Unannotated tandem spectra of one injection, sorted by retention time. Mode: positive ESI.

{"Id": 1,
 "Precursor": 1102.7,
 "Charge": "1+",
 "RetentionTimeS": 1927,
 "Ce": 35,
 "m_z": [1084.7, 1074.6, 1044.5, 1043.8, 971.5, 970.4, 893.5, 892.3, 746.5, 713.1, 666.3, 665.4, 648.3, 647.2, 638.4, 619.3, 608.2, 607.3, 599.7, 579.3, 515.3, 505.2, 504.0, 487.2, 486.4, 485.4, 372.2, 339.2],
 "height": [60, 4, 23, 8, 13, 4, 4, 16, 7, 3, 100, 76, 35, 18, 5, 4, 5, 7, 5, 3, 6, 7, 4, 5, 24, 29, 5, 10]}

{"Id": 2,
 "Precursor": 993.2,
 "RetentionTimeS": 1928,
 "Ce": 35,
 "m_z": [960.6, 951.4, 949.7, 948.7, 947.7, 945.8, 944.8, 935.7, 935.0, 926.8, 918.9, 918.0, 911.7, 893.5, 892.6, 877.3, 850.5, 831.1, 829.3, 822.0, 821.3, 816.0, 792.8, 770.3, 765.2, 764.4, 756.3, 729.2, 701.1, 700.4, 699.7, 636.9, 619.6, 562.7, 496.9, 489.2],
 "height": [22, 9, 81, 49, 16, 33, 55, 25, 100, 11, 27, 13, 23, 69, 36, 12, 22, 33, 8, 20, 94, 7, 10, 16, 25, 41, 78, 14, 44, 48, 66, 15, 12, 9, 12, 9]}

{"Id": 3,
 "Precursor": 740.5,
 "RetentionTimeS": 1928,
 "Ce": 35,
 "m_z": [599.4],
 "height": [100]}

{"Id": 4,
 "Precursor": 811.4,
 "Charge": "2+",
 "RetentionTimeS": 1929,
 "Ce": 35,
 "m_z": [1223.6, 1222.5, 1166.5, 1165.5, 1164.5, 1066.4, 1065.5, 794.0, 793.2, 788.5, 737.6, 736.8, 728.6, 727.7, 723.4, 722.8, 681.5, 680.5, 679.8, 666.8, 666.2],
 "height": [4, 8, 5, 20, 6, 7, 5, 7, 5, 26, 29, 100, 4, 5, 6, 13, 4, 50, 9, 5, 17]}

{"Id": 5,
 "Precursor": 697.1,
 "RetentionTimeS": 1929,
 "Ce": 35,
 "m_z": [353.1, 345.1, 330.0, 260.1],
 "height": [14, 100, 14, 8]}

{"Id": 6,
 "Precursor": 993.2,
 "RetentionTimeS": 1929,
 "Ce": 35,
 "m_z": [970.9, 956.1, 949.9, 949.1, 945.6, 944.5, 941.3, 939.8, 934.9, 927.8, 918.4, 912.8, 911.7, 907.7, 905.7, 892.5, 878.9, 877.9, 873.6, 869.1, 850.0, 835.8, 830.5, 822.0, 821.2, 805.1, 764.5, 756.1, 736.7, 701.1, 700.4, 699.3, 666.1, 633.0, 583.7, 412.5],
 "height": [9, 11, 30, 50, 14, 32, 10, 12, 62, 5, 19, 6, 27, 8, 11, 22, 8, 15, 7, 11, 16, 8, 5, 20, 100, 8, 46, 20, 8, 51, 16, 21, 20, 17, 9, 5]}

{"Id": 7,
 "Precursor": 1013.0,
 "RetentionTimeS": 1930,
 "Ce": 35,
 "m_z": [980.5, 955.2, 923.8, 919.4, 894.7, 875.1, 784.2, 742.4, 740.6, 725.6, 697.2, 676.4, 667.9, 629.3, 527.5, 431.7],
 "height": [55, 13, 23, 99, 76, 30, 19, 100, 21, 15, 13, 76, 6, 14, 10, 8]}

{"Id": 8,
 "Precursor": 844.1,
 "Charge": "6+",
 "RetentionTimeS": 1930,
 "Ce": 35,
 "m_z": [1193.1, 1085.4, 1072.6, 1029.3, 993.0, 991.6, 988.4, 972.7, 951.6, 923.6, 910.7, 903.3, 897.4, 896.4, 895.1, 890.7, 877.4, 828.7, 825.4, 814.4, 810.4, 794.8, 792.2, 741.8, 734.3, 733.1, 727.7, 715.5, 706.4, 688.6, 685.1, 676.2, 658.5, 596.5, 572.5, 564.8],
 "height": [14, 74, 10, 19, 8, 53, 13, 28, 23, 9, 11, 23, 6, 7, 100, 21, 10, 9, 9, 52, 6, 7, 6, 31, 9, 11, 8, 11, 8, 6, 13, 19, 7, 6, 10, 11]}

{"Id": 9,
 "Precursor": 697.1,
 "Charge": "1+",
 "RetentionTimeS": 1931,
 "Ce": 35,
 "m_z": [353.0, 345.1, 330.1, 260.2],
 "height": [16, 100, 15, 9]}

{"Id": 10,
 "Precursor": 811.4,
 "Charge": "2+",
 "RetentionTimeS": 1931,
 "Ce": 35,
 "m_z": [1223.5, 1222.5, 1221.6, 1166.5, 1165.5, 1164.5, 1066.4, 1065.5, 801.9, 793.9, 793.3, 788.9, 788.3, 737.9, 737.0, 736.4, 728.0, 723.4, 722.8, 681.3, 680.5, 679.9, 666.9, 666.2, 308.2],
 "height": [3, 7, 3, 6, 20, 10, 7, 5, 3, 10, 5, 11, 16, 4, 100, 31, 6, 4, 13, 4, 48, 21, 4, 15, 3]}

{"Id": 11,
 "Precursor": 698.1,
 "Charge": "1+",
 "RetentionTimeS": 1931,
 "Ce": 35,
 "m_z": [354.1, 353.0, 346.1, 345.1, 331.1, 330.0, 261.1, 260.1],
 "height": [13, 15, 100, 95, 12, 16, 8, 10]}

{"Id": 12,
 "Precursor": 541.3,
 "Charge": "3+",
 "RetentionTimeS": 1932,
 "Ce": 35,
 "m_z": [737.4, 736.5, 679.8, 525.7, 509.7, 497.8, 491.4],
 "height": [4, 100, 4, 5, 8, 3, 11]}

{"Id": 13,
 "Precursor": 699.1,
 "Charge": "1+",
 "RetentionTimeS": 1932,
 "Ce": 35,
 "m_z": [355.1, 354.0, 353.0, 347.1, 346.1, 345.1, 332.1, 331.1, 330.1, 262.2, 261.1, 260.1],
 "height": [15, 13, 13, 97, 98, 100, 12, 11, 14, 6, 9, 11]}

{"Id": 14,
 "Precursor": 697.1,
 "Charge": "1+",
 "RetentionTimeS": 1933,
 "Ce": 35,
 "m_z": [353.0, 345.0, 330.2, 260.1],
 "height": [12, 100, 13, 9]}

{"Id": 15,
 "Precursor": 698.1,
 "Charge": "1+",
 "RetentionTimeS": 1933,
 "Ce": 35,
 "m_z": [354.0, 353.1, 346.1, 345.1, 331.1, 330.1, 261.1, 260.1],
 "height": [12, 15, 89, 100, 13, 14, 8, 8]}

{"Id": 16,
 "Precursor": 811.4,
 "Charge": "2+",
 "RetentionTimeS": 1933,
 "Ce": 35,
 "m_z": [1222.6, 1221.6, 1166.6, 1165.5, 1164.5, 1066.5, 1065.4, 995.4, 794.2, 793.4, 788.5, 737.9, 736.9, 727.8, 723.4, 722.8, 680.9, 680.2, 667.0, 666.2],
 "height": [6, 4, 5, 16, 8, 8, 4, 4, 6, 4, 17, 3, 100, 3, 5, 11, 9, 41, 4, 10]}

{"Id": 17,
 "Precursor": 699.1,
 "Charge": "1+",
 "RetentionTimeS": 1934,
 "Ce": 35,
 "m_z": [355.1, 354.1, 353.0, 347.0, 346.1, 345.1, 332.2, 331.1, 330.1, 299.2, 262.1, 261.2, 260.2],
 "height": [15, 13, 13, 94, 88, 100, 11, 16, 15, 3, 5, 9, 12]}

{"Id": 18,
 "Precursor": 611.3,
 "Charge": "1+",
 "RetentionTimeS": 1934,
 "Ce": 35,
 "m_z": [594.4, 593.4, 579.4, 578.8, 450.2, 449.2, 448.2, 438.2, 437.3, 436.1, 399.3, 398.2, 397.2, 370.2, 369.2, 368.2, 367.2, 366.3, 365.2, 337.3, 237.2, 236.2, 197.2, 196.2, 195.2],
 "height": [4, 4, 30, 17, 100, 79, 20, 9, 11, 7, 76, 62, 38, 8, 8, 5, 9, 10, 6, 4, 4, 6, 3, 8, 14]}

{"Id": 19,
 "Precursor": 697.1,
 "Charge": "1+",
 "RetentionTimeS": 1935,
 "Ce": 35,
 "m_z": [353.0, 345.1, 330.1, 260.1],
 "height": [14, 100, 14, 9]}

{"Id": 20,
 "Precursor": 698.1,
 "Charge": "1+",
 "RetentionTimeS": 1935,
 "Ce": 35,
 "m_z": [354.0, 353.0, 346.0, 345.1, 331.2, 330.0, 261.2, 260.1],
 "height": [12, 17, 100, 100, 13, 17, 7, 11]}

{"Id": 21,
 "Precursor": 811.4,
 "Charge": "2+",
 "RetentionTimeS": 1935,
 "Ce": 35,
 "m_z": [1222.5, 1221.7, 1166.5, 1165.5, 1164.4, 1066.5, 1065.4, 794.0, 793.3, 789.1, 788.3, 737.9, 736.9, 727.7, 722.9, 680.8, 680.2, 666.3],
 "height": [6, 3, 5, 15, 7, 6, 4, 7, 4, 7, 14, 4, 100, 4, 12, 10, 37, 12]}

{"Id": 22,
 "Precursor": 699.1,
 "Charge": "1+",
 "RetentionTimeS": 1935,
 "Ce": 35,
 "m_z": [355.1, 354.0, 353.0, 347.0, 346.0, 345.0, 335.0, 332.1, 331.1, 330.1, 262.2, 261.1, 260.2],
 "height": [13, 15, 14, 100, 95, 97, 3, 14, 13, 16, 5, 9, 13]}

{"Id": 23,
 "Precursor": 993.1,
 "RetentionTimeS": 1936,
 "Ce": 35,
 "m_z": [955.7, 949.6, 944.8, 937.3, 935.5, 934.8, 918.0, 911.7, 906.0, 902.3, 892.9, 878.5, 849.8, 835.7, 830.5, 822.0, 821.1, 813.1, 805.0, 793.3, 776.3, 769.8, 765.5, 764.7, 756.9, 756.2, 748.4, 736.8, 704.0, 701.2, 700.4, 699.5, 666.1, 635.4, 633.7, 471.1],
 "height": [14, 61, 64, 13, 18, 14, 48, 54, 17, 30, 15, 13, 10, 11, 39, 27, 61, 10, 12, 16, 9, 20, 22, 100, 11, 28, 10, 56, 16, 9, 59, 33, 54, 14, 11, 12]}

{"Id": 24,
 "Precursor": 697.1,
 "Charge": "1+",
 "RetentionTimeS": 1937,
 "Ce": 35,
 "m_z": [353.0, 345.1, 330.1, 260.0],
 "height": [14, 100, 13, 9]}

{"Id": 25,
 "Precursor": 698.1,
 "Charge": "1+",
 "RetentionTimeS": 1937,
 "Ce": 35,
 "m_z": [354.1, 353.0, 346.1, 345.1, 331.1, 330.1, 261.2, 260.1],
 "height": [14, 13, 100, 94, 12, 13, 8, 10]}

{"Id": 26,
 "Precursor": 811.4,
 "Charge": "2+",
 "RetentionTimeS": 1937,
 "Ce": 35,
 "m_z": [1223.5, 1222.5, 1221.4, 1166.5, 1165.5, 1164.7, 1066.5, 1065.5, 995.4, 793.7, 788.4, 737.4, 736.8, 728.0, 723.5, 722.7, 680.9, 680.2, 666.2],
 "height": [3, 10, 4, 7, 20, 11, 8, 5, 6, 12, 20, 33, 100, 7, 4, 14, 15, 62, 16]}

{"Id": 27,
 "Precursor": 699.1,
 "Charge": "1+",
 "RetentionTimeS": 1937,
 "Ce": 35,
 "m_z": [355.1, 354.1, 353.0, 347.1, 346.1, 345.0, 332.1, 331.1, 330.1, 262.2, 261.1, 260.1],
 "height": [13, 15, 15, 91, 100, 94, 10, 16, 15, 6, 7, 13]}

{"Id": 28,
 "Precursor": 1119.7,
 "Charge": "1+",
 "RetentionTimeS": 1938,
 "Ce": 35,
 "m_z": [957.4, 956.6, 923.6, 706.3, 624.3, 503.3, 446.1, 355.5],
 "height": [100, 36, 48, 16, 17, 30, 9, 64]}

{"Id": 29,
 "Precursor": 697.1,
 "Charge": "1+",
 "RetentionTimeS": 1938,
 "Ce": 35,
 "m_z": [353.0, 345.1, 330.1, 260.0],
 "height": [16, 100, 13, 10]}

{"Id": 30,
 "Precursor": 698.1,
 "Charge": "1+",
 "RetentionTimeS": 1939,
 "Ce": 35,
 "m_z": [354.0, 353.0, 346.1, 345.1, 331.1, 330.0, 261.1, 260.1],
 "height": [13, 14, 100, 98, 13, 15, 9, 9]}

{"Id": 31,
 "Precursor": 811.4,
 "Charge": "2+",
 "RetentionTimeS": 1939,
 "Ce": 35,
 "m_z": [1222.5, 1221.4, 1166.5, 1165.5, 1164.6, 1066.5, 1065.5, 995.4, 794.0, 793.1, 789.5, 788.5, 738.0, 737.4, 736.8, 728.1, 723.4, 722.8, 681.3, 680.4, 667.0, 666.2, 308.2],
 "height": [8, 3, 5, 17, 8, 7, 5, 4, 7, 5, 3, 22, 5, 31, 100, 5, 5, 12, 5, 65, 7, 15, 3]}

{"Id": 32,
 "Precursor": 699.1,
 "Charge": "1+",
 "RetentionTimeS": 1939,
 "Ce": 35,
 "m_z": [355.0, 354.1, 353.1, 347.1, 346.0, 345.0, 332.0, 331.1, 330.1, 262.1, 261.1, 260.1],
 "height": [15, 15, 16, 98, 100, 87, 13, 13, 15, 6, 7, 12]}

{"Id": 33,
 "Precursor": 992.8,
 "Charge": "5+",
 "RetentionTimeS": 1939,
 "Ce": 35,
 "m_z": [1376.6, 1367.1, 1274.9, 1273.7, 1245.7, 1236.2, 1235.3, 1188.8, 1175.4, 1149.5, 1145.7, 1144.8, 1114.0, 1107.4, 1104.8, 1070.0, 1064.7, 1055.7, 1048.6, 1048.0, 974.5, 949.2, 944.6, 912.3, 911.5, 892.8, 885.2, 836.4, 830.1, 820.8, 811.8, 764.6, 756.0, 700.4, 696.2, 666.0],
 "height": [64, 16, 27, 17, 17, 25, 25, 19, 17, 11, 33, 100, 24, 54, 83, 17, 71, 32, 30, 77, 21, 50, 43, 21, 79, 23, 21, 16, 42, 60, 55, 16, 85, 80, 13, 27]}

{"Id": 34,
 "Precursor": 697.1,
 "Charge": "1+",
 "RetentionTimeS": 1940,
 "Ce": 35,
 "m_z": [353.0, 345.1, 330.1, 260.1],
 "height": [15, 100, 14, 8]}

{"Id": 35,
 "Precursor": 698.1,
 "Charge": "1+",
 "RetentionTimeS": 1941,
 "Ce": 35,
 "m_z": [354.0, 352.9, 346.1, 345.1, 331.1, 330.1, 299.1, 261.2, 260.1],
 "height": [14, 14, 100, 99, 13, 15, 3, 7, 11]}

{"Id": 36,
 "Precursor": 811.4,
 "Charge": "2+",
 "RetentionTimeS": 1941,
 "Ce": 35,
 "m_z": [1223.5, 1222.5, 1221.7, 1166.5, 1165.5, 1164.5, 1066.5, 1065.3, 995.5, 793.6, 788.6, 787.9, 737.5, 736.8, 728.1, 723.4, 722.8, 681.0, 680.2, 667.1, 666.3],
 "height": [3, 7, 4, 5, 19, 7, 7, 5, 4, 8, 19, 4, 22, 100, 6, 6, 14, 12, 50, 4, 14]}

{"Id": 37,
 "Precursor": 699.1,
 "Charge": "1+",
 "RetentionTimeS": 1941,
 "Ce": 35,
 "m_z": [355.2, 354.1, 353.1, 347.1, 346.1, 345.1, 336.0, 332.2, 331.1, 330.1, 300.2, 262.3, 261.2, 260.1],
 "height": [12, 15, 14, 100, 83, 96, 4, 10, 13, 13, 4, 6, 8, 8]}

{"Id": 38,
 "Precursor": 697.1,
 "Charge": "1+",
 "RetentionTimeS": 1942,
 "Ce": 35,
 "m_z": [353.0, 345.1, 330.1, 260.1],
 "height": [14, 100, 13, 7]}

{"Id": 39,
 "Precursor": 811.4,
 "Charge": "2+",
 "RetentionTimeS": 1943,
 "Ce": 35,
 "m_z": [1222.5, 1166.5, 1165.5, 1164.5, 1066.5, 793.5, 788.5, 736.9, 728.1, 723.5, 722.7, 681.0, 680.2, 666.5],
 "height": [5, 5, 13, 8, 6, 9, 20, 100, 5, 4, 8, 9, 38, 11]}

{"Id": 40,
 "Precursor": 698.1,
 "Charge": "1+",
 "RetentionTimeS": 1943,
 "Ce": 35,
 "m_z": [354.1, 353.1, 346.1, 345.1, 331.0, 330.1, 261.1, 260.0],
 "height": [14, 15, 100, 96, 12, 16, 9, 10]}

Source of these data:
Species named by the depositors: Spinacia oleracea
Instrument: LTQ-FT (Thermo Fisher Scientific)
Run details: cultivar: Kanaji; tissue: leaf; organism: Spinacia oleracea
Dataset: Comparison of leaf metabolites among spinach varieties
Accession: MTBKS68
